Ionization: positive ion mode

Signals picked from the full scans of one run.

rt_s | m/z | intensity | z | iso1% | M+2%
274 | 113.965 | 6.9e1 | - | - | -
276 | 579.179 | 1.3e1 | - | - | -
276 | 117.937 | 1.2e1 | - | - | -
278 | 348.171 | 1.2e1 | - | - | -
278 | 182.971 | 1.1e1 | - | - | -
278 | 163.130 | 3.0e1 | - | - | -
278 | 233.085 | 2.0e1 | - | - | -
278 | 611.162 | 1.4e1 | - | - | -
279 | 669.172 | 3.6e1 | - | - | -
279 | 593.143 | 6.1e1 | - | - | -
279 | 358.139 | 5.6e1 | 1 | 31 | -
279 | 595.160 | 4.4e1 | - | - | -
279 | 285.132 | 2.1e1 | - | - | -
280 | 543.183 | 6.6e1 | - | - | -
280 | 137.061 | 2.5e1 | - | - | -
280 | 594.156 | 1.7e1 | - | - | -
281 | 540.244 | 2.2e1 | - | - | -
281 | 621.208 | 1.1e1 | - | - | -
282 | 114.968 | 1.6e1 | - | - | -
282 | 110.020 | 1.5e1 | - | - | -
282 | 128.950 | 5.9e1 | - | - | -
283 | 112.012 | 2.3e1 | - | - | -
283 | 115.963 | 1.8e1 | - | - | -
284 | 100.506 | 1.4e1 | - | - | -
284 | 154.993 | 1.3e1 | - | - | -
284 | 111.983 | 2.3e1 | - | - | -
284 | 112.958 | 1.7e1 | - | - | -
284 | 159.965 | 1.3e1 | - | - | -
284 | 169.977 | 1.0e1 | - | - | -
286 | 143.961 | 1.0e1 | - | - | -
287 | 112.019 | 1.5e1 | - | - | -
287 | 114.972 | 1.5e1 | - | - | -
288 | 100.508 | 1.4e1 | - | - | -
288 | 141.961 | 4.7e1 | - | - | -
288 | 787.207 | 1.1e1 | - | - | -
289 | 207.067 | 3.5e1 | - | - | -
290 | 428.071 | 2.1e1 | - | - | -
290 | 596.158 | 1.3e1 | - | - | -
290 | 182.977 | 1.1e1 | - | - | -
291 | 177.056 | 6.4e1 | 1 | 11 | -
291 | 763.189 | 5.2e1 | - | - | -
291 | 147.043 | 4.4e1 | - | - | -
291 | 1625.304 | 1.6e1 | - | - | -
291 | 806.227 | 1.1e1 | - | - | -
293 | 824.605 | 1.5e1 | - | - | -
293 | 743.710 | 1.1e1 | - | - | -
293 | 648.078 | 2.7e1 | - | - | -
293 | 810.185 | 1.0e1 | - | - | -
294 | 145.931 | 1.8e1 | - | - | -
294 | 115.967 | 1.6e1 | - | - | -
295 | 156.967 | 1.6e1 | - | - | -
297 | 130.967 | 6.1e1 | - | - | -
297 | 273.171 | 2.7e1 | - | - | -
297 | 169.978 | 1.2e1 | - | - | -
298 | 567.171 | 3.2e1 | - | - | -
298 | 182.190 | 5.2e1 | - | - | -
299 | 186.958 | 4.5e1 | - | - | -
299 | 112.013 | 1.7e1 | - | - | -
299 | 114.970 | 1.4e1 | - | - | -
299 | 154.988 | 1.4e1 | - | - | -
300 | 156.967 | 1.2e1 | - | - | -
300 | 141.959 | 4.5e1 | - | - | -
300 | 595.156 | 3.5e1 | - | - | -
300 | 111.984 | 2.4e1 | - | - | -
300 | 110.017 | 1.8e1 | - | - | -
301 | 139.987 | 1.4e1 | - | - | -
301 | 672.179 | 1.2e1 | - | - | -
301 | 577.144 | 5.2e1 | - | - | -
301 | 638.179 | 1.7e1 | - | - | -
301 | 100.508 | 1.5e1 | - | - | -
302 | 510.232 | 2.3e1 | - | - | -
302 | 209.153 | 5.4e1 | - | - | -
302 | 371.207 | 4.4e1 | - | - | -
302 | 596.275 | 1.2e1 | - | - | -
303 | 186.956 | 4.8e1 | - | - | -
303 | 609.180 | 5.2e1 | 1 | 40 | -
305 | 347.077 | 2.3e1 | - | - | -
307 | 177.058 | 1.3e1 | - | - | -
307 | 551.176 | 1.8e1 | - | - | -
307 | 351.065 | 1.5e1 | - | - | -
308 | 552.258 | 1.7e1 | - | - | -
308 | 744.198 | 1.2e1 | - | - | -
308 | 317.028 | 4.6e1 | - | - | -
308 | 596.174 | 1.0e1 | - | - | -
309 | 115.966 | 2.0e1 | - | - | -
310 | 159.967 | 1.3e1 | - | - | -
310 | 801.219 | 5.7e1 | - | - | -
310 | 639.184 | 3.0e1 | - | - | -
310 | 799.164 | 2.6e1 | - | - | -
312 | 297.221 | 1.8e1 | - | - | -
312 | 100.508 | 1.5e1 | - | - | -
312 | 236.946 | 1.3e1 | - | - | -
313 | 357.134 | 4.7e1 | - | - | -
314 | 110.013 | 1.4e1 | - | - | -
315 | 145.930 | 1.5e1 | - | - | -
315 | 114.971 | 1.3e1 | - | - | -
317 | 592.055 | 5.4e1 | - | - | -
317 | 522.234 | 1.2e1 | - | - | -
318 | 1039.162 | 7.0e1 | - | - | -
318 | 589.086 | 2.4e1 | - | - | -
